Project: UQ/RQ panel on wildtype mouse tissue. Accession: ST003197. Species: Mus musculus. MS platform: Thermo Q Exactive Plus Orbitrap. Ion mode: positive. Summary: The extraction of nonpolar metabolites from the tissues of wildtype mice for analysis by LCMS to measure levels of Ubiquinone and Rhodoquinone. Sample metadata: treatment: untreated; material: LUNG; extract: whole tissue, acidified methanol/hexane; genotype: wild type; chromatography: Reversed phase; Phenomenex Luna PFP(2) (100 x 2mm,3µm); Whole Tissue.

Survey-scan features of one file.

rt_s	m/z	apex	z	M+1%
252	856.520	6.7e4	1	72
252	619.457	5.6e4	2	69
252	700.551	4.7e4	-	-
253	677.503	7.2e4	2	62
254	702.216	3.8e5	1	66
254	632.396	1.5e5	-	-
254	615.371	1.0e5	1	42
255	641.367	4.3e5	1	34
255	685.393	4.0e5	1	36
255	729.419	2.9e5	1	40
255	773.442	2.2e5	1	36
255	817.457	1.3e5	1	38
255	620.438	1.1e5	-	-
255	607.390	5.6e4	1	40
255	621.432	5.4e4	-	-
255	861.499	5.2e4	1	47
255	731.407	4.7e4	-	-
255	661.509	1.8e5	2	68
255	764.560	6.5e4	2	73
255	793.579	6.2e4	2	69
255	780.596	5.0e4	-	-
255	736.541	4.9e4	-	-
256	691.029	1.4e5	2	57
256	632.486	1.3e5	2	84
256	962.633	1.0e5	1	65
257	719.549	1.8e5	1	51
257	656.519	4.8e4	-	-
258	634.450	5.0e4	-	-
258	690.527	2.0e5	-	-
258	664.459	1.4e5	-	-
258	633.494	5.8e4	-	-
259	720.050	1.4e5	2	65
259	749.071	1.4e5	2	65
259	662.514	7.0e4	-	-
259	619.415	5.5e4	-	-
261	748.567	1.8e5	-	-
261	776.234	2.8e5	1	75
261	679.449	2.1e5	-	-
261	777.589	1.5e5	2	77
261	806.609	1.1e5	2	85
261	724.504	7.7e4	-	-
261	752.534	6.7e4	-	-
262	835.632	7.3e4	2	92
263	864.646	5.6e4	2	86
264	893.697	7.0e4	-	-
265	894.715	5.2e4	-	-
265	665.456	5.0e4	-	-
266	883.685	5.3e4	-	-
269	850.254	2.1e5	-	-
269	851.254	1.9e5	1	87
269	680.612	6.2e4	-	-
269	888.635	2.2e5	1	69
269	672.543	1.0e5	-	-
269	816.626	9.6e4	-	-
269	730.556	8.3e4	1	73
269	798.651	6.1e4	-	-
269	860.597	5.8e4	-	-
269	678.478	5.3e4	-	-
269	817.615	5.3e4	-	-
270	608.526	3.1e5	-	-
270	686.559	2.5e5	-	-
270	830.635	2.5e5	1	58
270	744.562	1.6e5	1	59
270	803.601	5.6e4	-	-
270	766.667	5.4e4	-	-
270	804.606	5.4e4	-	-
270	785.649	5.3e4	-	-
270	861.623	5.2e4	-	-
271	617.516	1.1e6	1	44
271	641.515	8.6e5	1	50
271	658.543	4.6e5	1	57
271	691.514	2.6e5	-	-
271	634.544	2.4e5	1	49
271	835.586	2.1e5	1	58
271	613.483	1.8e5	1	49
271	639.497	1.8e5	1	45
271	810.697	1.5e5	-	-
271	667.530	1.5e5	-	-
271	832.661	1.3e5	-	-
271	768.537	1.1e5	-	-
271	817.469	1.1e5	1	40
271	776.554	1.1e5	-	-
271	679.462	1.1e5	-	-
271	749.519	9.7e4	-	-
271	684.554	9.4e4	-	-
271	677.496	8.8e4	-	-
271	770.571	8.6e4	-	-
271	685.565	7.9e4	-	-
271	750.527	7.8e4	-	-
271	689.504	6.9e4	-	-
271	915.709	6.7e4	-	-
271	872.753	6.3e4	1	54
271	792.690	6.2e4	-	-
271	833.678	5.9e4	-	-
271	799.632	5.6e4	-	-
271	755.594	5.5e4	1	61
271	762.567	5.4e4	-	-
271	603.532	3.0e5	1	39
271	895.729	2.0e5	1	67
271	752.555	1.8e5	1	55
